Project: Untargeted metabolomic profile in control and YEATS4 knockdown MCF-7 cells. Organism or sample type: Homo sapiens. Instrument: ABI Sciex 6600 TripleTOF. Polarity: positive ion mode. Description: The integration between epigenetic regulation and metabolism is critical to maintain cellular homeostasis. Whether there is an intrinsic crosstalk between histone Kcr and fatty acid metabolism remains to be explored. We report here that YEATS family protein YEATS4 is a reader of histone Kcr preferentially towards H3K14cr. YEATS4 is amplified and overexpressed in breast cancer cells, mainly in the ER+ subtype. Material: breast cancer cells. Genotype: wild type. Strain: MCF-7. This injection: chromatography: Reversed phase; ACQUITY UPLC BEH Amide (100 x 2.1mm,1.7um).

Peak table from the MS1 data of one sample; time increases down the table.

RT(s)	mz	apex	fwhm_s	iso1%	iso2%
233	159.002	3.8e3	12	-	-
233	251.054	2.5e3	3	-	-
233	338.981	2.4e3	7	13	-
234	233.158	3.7e3	4	-	-
234	216.113	2.2e3	6	-	-
234	608.346	2.1e3	2	-	-
234	337.182	2.0e3	6	24	-
234	180.108	1.9e3	3	-	-
234	253.129	1.9e3	5	-	-
235	572.161	1.6e4	4	-	-
235	534.212	1.5e4	3	31	-
235	107.051	1.4e4	4	10	-
235	391.108	1.0e4	4	-	-
235	93.073	9.3e3	4	-	-
235	102.049	8.6e3	4	-	-
235	518.233	8.0e3	3	-	-
235	286.583	6.9e3	4	-	-
235	191.091	5.7e3	3	-	-
235	266.084	4.9e3	4	-	-
235	737.252	4.6e3	3	-	-
235	252.180	4.1e3	4	-	-
235	105.073	4.0e3	4	-	-
235	583.681	3.3e3	2	69	-
235	553.189	3.1e3	2	-	-
235	721.270	3.0e3	4	55	-
235	591.669	2.7e3	3	-	-
235	291.081	2.6e3	3	-	-
235	220.115	2.5e3	13	-	-
235	110.074	2.2e3	3	-	-
235	210.058	2.2e3	5	-	-
235	389.101	1.9e3	4	-	-
235	316.059	1.9e3	7	-	-
235	482.160	1.7e3	3	-	-
236	91.057	1.3e4	4	-	-
236	227.088	1.2e4	3	-	-
236	611.174	1.1e4	3	-	-
236	248.085	1.1e4	6	25	20
236	245.068	8.0e3	7	-	-
236	119.076	7.6e3	4	-	-
236	117.060	5.8e3	3	-	-
236	574.230	5.6e3	2	-	-
236	650.186	5.4e3	4	-	-
236	119.723	4.6e3	5	-	-
236	115.057	4.5e3	4	-	-
236	557.247	4.3e3	3	-	-
236	776.264	3.5e3	3	-	-
236	603.192	3.4e3	3	-	-
236	143.077	3.3e3	3	-	-
236	148.079	2.7e3	5	-	-
236	520.233	2.6e3	3	-	-
236	798.240	2.5e3	5	-	-
236	222.052	2.3e3	5	-	-
236	354.150	2.2e3	5	-	-
236	407.608	2.2e3	3	-	-
236	427.113	2.1e3	3	-	-
236	575.695	1.9e3	3	-	-
236	429.150	1.7e3	5	-	-
237	243.053	1.2e4	5	-	-
237	303.077	1.2e4	5	17	-
237	447.151	1.1e4	3	36	-
237	130.069	5.9e3	4	-	-
237	353.147	5.7e3	5	-	-
237	392.163	3.9e3	4	-	-
237	142.069	3.6e3	3	-	-
237	287.096	3.3e3	3	-	-
237	221.099	3.0e3	3	-	-
237	262.084	2.5e3	6	-	-
237	559.246	1.9e3	3	-	-
237	610.209	1.9e3	9	-	-
237	412.130	1.7e3	5	-	-
237	375.131	1.5e3	4	-	-
237	410.147	1.5e3	3	-	-
237	219.083	1.5e3	3	-	-
237	231.459	1.5e4	6	-	-
237	85.030	7.0e3	5	-	-
237	195.071	6.7e3	4	-	-
237	467.098	6.6e3	5	22	-
237	430.122	5.2e3	5	-	-
237	294.076	3.1e3	7	-	-
237	314.157	1.7e3	4	-	-
237	99.983	1.7e3	4	-	-
238	254.145	1.6e4	4	-	-
238	330.136	1.1e4	4	19	-
238	506.110	3.2e3	5	-	-
238	401.051	1.6e3	7	-	-
239	362.036	9.0e3	7	13	-
239	346.058	3.5e3	6	-	-
239	320.024	2.2e3	5	-	-
239	347.060	1.5e3	6	-	-
239	391.302	1.5e3	5	-	-
239	283.043	1.5e3	5	-	-
239	286.047	6.5e3	7	-	-
239	286.988	6.0e3	5	-	-
239	192.092	3.6e3	5	-	-
239	395.125	3.1e3	4	-	-
239	338.982	2.7e3	4	-	-
239	351.100	2.6e3	3	-	-
239	209.099	1.5e3	2	-	-
239	520.033	1.5e3	3	-	-
240	180.984	5.3e3	3	-	-
